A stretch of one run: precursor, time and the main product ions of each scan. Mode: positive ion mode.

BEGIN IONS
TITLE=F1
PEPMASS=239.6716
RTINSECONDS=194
114.0907 20
123.0794 4
139.1195 59
157.1396 25
160.0994 100
161.0964 13
205.1234 29
219.0482 15
237.9832 19
END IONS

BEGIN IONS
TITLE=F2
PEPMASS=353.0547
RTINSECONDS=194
191.0890 3
213.0728 3
215.0803 4
255.0796 9
262.1014 3
271.0750 23
272.0811 4
287.0611 3
338.9413 3
353.0498 100
END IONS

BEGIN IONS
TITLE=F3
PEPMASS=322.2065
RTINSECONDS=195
128.0716 12
129.0981 3
160.0952 100
185.1377 10
205.1239 20
279.0208 21
280.8247 23
END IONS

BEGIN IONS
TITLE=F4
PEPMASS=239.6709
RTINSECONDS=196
114.0937 71
118.0821 41
122.0958 46
126.0918 92
139.1231 50
140.1232 42
142.0867 67
157.1342 100
160.0995 100
163.0815 52
END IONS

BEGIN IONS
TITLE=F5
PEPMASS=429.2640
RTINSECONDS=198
172.0318 14
184.0072 16
189.0472 14
202.1117 26
223.0638 13
319.0213 17
328.7053 16
373.2191 15
427.2669 13
429.2606 100
END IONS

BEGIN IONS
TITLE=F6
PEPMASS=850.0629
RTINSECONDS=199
226.9970 9
246.9215 11
543.9809 9
655.9406 7
675.9742 10
732.3783 8
807.9991 100
809.0124 34
835.9147 12
850.0504 37
END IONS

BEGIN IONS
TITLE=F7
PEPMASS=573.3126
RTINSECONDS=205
124.1275 37
241.1570 34
277.1265 37
290.7166 56
326.1953 100
336.0277 65
373.1924 38
407.0221 43
427.1784 34
443.1943 32
END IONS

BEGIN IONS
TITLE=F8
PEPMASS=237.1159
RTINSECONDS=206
177.0901 100
185.0710 62
202.1109 25
212.9652 24
221.1106 38
229.0471 67
235.1655 46
END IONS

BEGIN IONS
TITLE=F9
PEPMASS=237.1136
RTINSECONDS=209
85.0780 74
110.9134 20
162.9891 75
185.1291 100
191.0468 86
194.9462 83
208.1030 85
END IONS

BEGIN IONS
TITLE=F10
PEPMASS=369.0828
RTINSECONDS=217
160.0448 39
189.0236 14
202.1123 18
208.0910 25
257.0889 28
261.0224 100
283.7422 18
287.1082 35
337.1776 16
367.1433 52
END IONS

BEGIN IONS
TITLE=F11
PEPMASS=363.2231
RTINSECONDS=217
121.0994 54
131.0870 49
155.0834 60
159.1175 100
225.1286 88
269.1786 54
281.1971 58
285.1793 70
301.1768 53
327.1990 84
END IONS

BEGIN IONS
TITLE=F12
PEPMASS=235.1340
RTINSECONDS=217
101.0577 12
143.0307 27
163.0545 17
192.9659 14
235.1337 100
END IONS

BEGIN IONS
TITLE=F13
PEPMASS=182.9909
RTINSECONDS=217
97.9304 14
97.9715 10
99.0447 23
108.9607 23
159.9711 100
END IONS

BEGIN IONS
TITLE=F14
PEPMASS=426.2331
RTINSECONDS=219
93.0484 18
97.0708 22
140.9967 20
177.0377 21
181.0882 32
202.1053 16
275.1136 24
385.2003 100
386.1949 19
403.2050 14
END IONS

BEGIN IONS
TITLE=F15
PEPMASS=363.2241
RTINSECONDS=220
119.0848 54
121.0668 64
209.1272 77
225.1301 40
241.1577 52
267.1766 42
269.1815 49
327.1963 100
345.2112 45
361.1990 62
END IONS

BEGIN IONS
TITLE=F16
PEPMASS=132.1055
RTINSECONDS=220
86.0976 60
100.5160 17
132.1022 100
END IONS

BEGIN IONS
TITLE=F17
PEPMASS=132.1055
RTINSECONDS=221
86.0958 47
102.0949 11
113.9617 15
132.1035 100
END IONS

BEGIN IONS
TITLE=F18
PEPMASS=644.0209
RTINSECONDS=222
227.0951 95
362.0056 44
409.2283 59
429.0248 43
507.1905 36
520.0505 42
534.9479 100
536.8417 40
568.9767 47
584.8000 56
END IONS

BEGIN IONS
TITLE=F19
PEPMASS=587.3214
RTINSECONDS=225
216.1259 39
228.1301 18
287.1259 17
399.7587 17
525.9747 16
527.0560 17
532.9517 20
541.0048 23
576.4365 20
587.3144 100
END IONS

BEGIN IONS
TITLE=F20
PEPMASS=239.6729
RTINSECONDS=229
109.0660 30
126.0960 73
139.1233 26
140.1259 28
142.0822 35
157.1338 100
160.0945 62
222.1558 31
228.1697 34
233.0381 38
END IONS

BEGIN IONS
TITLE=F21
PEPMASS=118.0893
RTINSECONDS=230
90.5274 20
99.5323 16
109.4952 3
118.0867 100
END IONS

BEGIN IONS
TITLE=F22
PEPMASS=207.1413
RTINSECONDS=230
115.0768 80
169.0829 100
189.0065 89
189.1418 96
191.1662 73
END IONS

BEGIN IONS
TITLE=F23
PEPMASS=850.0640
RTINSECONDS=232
247.9333 10
419.9835 10
655.9776 25
675.9602 16
676.0080 15
676.9707 10
699.3356 13
807.9998 100
809.0056 39
822.6369 18
END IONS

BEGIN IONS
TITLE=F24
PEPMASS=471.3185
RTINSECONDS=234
217.0900 19
219.1328 61
325.2249 67
333.2071 54
371.2146 81
383.7159 100
393.1735 33
435.0875 42
462.0062 61
468.2363 47
END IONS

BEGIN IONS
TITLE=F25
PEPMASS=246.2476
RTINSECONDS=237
169.9752 10
175.1467 10
201.0095 3
230.0979 4
246.2460 100
END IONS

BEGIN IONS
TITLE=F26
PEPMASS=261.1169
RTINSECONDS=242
201.1125 100
END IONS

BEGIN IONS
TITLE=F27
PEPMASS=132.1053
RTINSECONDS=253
86.0988 32
113.0244 15
132.1023 100
END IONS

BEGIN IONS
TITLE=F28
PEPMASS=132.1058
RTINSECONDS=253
86.0972 100
87.1056 22
132.1019 92
END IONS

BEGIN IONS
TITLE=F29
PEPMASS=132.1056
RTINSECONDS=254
86.0968 30
113.9653 22
132.1040 100
END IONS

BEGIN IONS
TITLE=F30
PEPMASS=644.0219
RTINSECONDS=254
123.1252 100
233.1553 43
275.1837 37
328.1730 57
380.8781 71
441.1515 47
444.8268 51
543.2166 53
582.1246 31
600.0038 42
END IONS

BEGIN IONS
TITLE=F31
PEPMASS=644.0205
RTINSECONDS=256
123.1188 43
215.0918 43
265.0615 45
392.1267 37
414.2629 43
486.0176 42
542.9489 47
578.8721 47
602.0467 43
632.2961 100
END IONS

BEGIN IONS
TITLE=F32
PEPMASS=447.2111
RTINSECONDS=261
103.0533 10
105.0712 12
133.0672 100
134.0769 15
251.0402 17
297.1455 26
298.1418 18
344.9837 10
355.0823 10
429.1768 10
END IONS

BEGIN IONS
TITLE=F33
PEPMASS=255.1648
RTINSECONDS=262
151.1473 9
162.1031 8
167.1434 6
177.1280 16
191.1433 9
194.1630 8
195.1380 43
196.1411 10
209.1203 6
255.1611 100
END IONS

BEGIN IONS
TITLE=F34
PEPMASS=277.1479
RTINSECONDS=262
139.1159 56
217.1018 70
259.9681 53
275.1302 100
END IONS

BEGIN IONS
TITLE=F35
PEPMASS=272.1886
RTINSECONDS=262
139.0761 17
175.0164 5
195.1361 51
197.1381 17
248.0012 16
255.1607 100
256.1636 26
END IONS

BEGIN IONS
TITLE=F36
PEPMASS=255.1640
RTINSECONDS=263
101.0597 7
109.1038 7
126.1034 5
133.1015 6
149.1252 5
183.1820 5
195.1404 100
196.1465 14
239.0030 7
247.0617 6
END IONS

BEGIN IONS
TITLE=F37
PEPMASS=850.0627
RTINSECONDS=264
217.1370 10
219.1148 9
431.9556 10
675.9559 10
675.9958 18
742.7729 12
807.9968 100
809.0101 28
839.2498 13
846.7819 12
END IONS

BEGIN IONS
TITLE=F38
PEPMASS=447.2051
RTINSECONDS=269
82.0755 12
133.0649 100
134.0733 10
171.1530 9
187.9873 8
257.1006 8
297.1395 24
365.0138 8
409.1585 13
429.1953 16
END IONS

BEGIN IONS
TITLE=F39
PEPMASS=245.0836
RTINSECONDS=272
154.0767 12
155.0058 13
209.0024 17
227.1612 16
245.0808 100
END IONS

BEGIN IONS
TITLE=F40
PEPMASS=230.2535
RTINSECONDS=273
172.1365 18
213.2403 17
230.2558 100
END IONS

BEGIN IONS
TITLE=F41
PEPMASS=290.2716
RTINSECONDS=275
143.1101 34
156.8873 37
201.0428 22
227.9626 25
242.2474 45
243.2510 37
255.0806 32
265.2819 12
273.9028 27
290.2721 100
END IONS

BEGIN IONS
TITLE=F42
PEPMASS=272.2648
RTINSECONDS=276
149.1377 8
162.0075 9
254.2492 42
254.9755 9
255.0647 5
255.2495 22
256.1742 4
257.9875 8
272.2642 100
END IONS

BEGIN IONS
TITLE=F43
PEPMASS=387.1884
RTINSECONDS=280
81.0314 17
105.0715 100
106.1233 20
121.0682 17
147.0618 15
267.1267 18
271.0477 24
339.8731 15
345.0358 20
387.1881 7
END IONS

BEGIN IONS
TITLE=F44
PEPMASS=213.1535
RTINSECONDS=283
95.0876 14
105.0590 12
109.1085 17
123.1143 18
125.0973 18
139.0757 17
149.1288 26
177.1276 12
195.1357 100
196.1380 16
END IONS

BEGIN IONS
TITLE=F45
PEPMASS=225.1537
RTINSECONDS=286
95.0887 6
98.9725 3
109.0660 14
154.0553 8
159.9588 12
206.0613 8
225.1507 100
END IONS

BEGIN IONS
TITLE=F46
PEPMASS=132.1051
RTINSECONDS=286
86.0955 44
86.9147 4
114.9673 8
132.1025 100
END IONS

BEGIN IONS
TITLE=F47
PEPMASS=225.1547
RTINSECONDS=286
100.0771 10
143.9594 7
165.0878 10
207.1392 16
225.1512 100
END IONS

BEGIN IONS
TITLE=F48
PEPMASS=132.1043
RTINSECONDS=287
86.0991 77
87.1020 15
113.9613 8
132.1043 100
END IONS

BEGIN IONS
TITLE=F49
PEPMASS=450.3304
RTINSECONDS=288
227.9034 17
229.1663 18
239.1830 14
243.2048 13
245.1924 17
288.9659 12
414.3000 100
415.2961 28
417.0569 16
432.3109 14
END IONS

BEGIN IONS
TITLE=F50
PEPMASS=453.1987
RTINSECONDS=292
145.0997 91
159.0064 64
159.0882 100
214.9873 45
268.8099 77
353.1810 52
380.9858 67
384.2159 69
415.9614 69
445.2158 21
END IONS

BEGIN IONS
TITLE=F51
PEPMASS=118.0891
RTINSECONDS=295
117.0681 28
118.0878 100
118.1249 26
118.3831 9
END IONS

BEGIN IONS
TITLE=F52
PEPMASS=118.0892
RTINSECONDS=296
118.0657 24
118.0874 100
118.1209 19
END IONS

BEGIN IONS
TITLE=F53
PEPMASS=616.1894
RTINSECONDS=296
191.8744 26
269.1378 20
317.8451 20
323.1821 23
483.1393 26
486.1533 25
497.1501 51
498.1567 100
557.1562 70
558.1634 48
END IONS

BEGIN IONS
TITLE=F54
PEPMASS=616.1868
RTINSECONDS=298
117.0908 5
470.1278 5
498.1403 16
499.1598 18
557.1666 41
558.1660 11
559.1606 7
593.9730 5
614.1824 7
616.1786 100
END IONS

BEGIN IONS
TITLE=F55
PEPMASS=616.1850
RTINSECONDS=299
115.9596 34
157.9979 44
288.9442 32
339.8918 38
385.0641 32
483.1247 39
497.1364 35
498.1495 100
557.1746 61
558.1620 60
END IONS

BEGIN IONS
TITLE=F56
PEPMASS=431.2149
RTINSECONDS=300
133.0658 100
133.0856 18
278.9838 19
280.1199 20
297.1334 56
298.1332 17
309.1268 16
340.4016 21
393.2721 17
415.3253 21
END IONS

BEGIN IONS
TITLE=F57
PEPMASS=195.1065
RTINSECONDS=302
85.0337 30
95.0502 6
149.0667 17
167.0698 100
END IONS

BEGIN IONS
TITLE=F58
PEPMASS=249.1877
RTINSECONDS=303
187.0051 16
249.1837 100
END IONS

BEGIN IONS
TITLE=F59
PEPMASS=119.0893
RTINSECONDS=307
118.0575 27
118.0859 100
118.4159 9
119.0883 57
END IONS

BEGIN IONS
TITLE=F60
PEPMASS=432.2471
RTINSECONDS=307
115.0785 20
119.0877 100
133.0599 13
147.0624 14
187.1498 12
281.1460 19
282.1454 14
415.2154 67
415.2877 15
416.2163 29
END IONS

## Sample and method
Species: Homo sapiens
Mass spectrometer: maXis
Study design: Cultures of human cells and their media were analysed by LC-MS on a maXis instrument.
Preparation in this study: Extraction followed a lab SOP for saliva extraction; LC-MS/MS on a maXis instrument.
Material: cell culture
Method: maXis
Study: Human cell cultures
Repository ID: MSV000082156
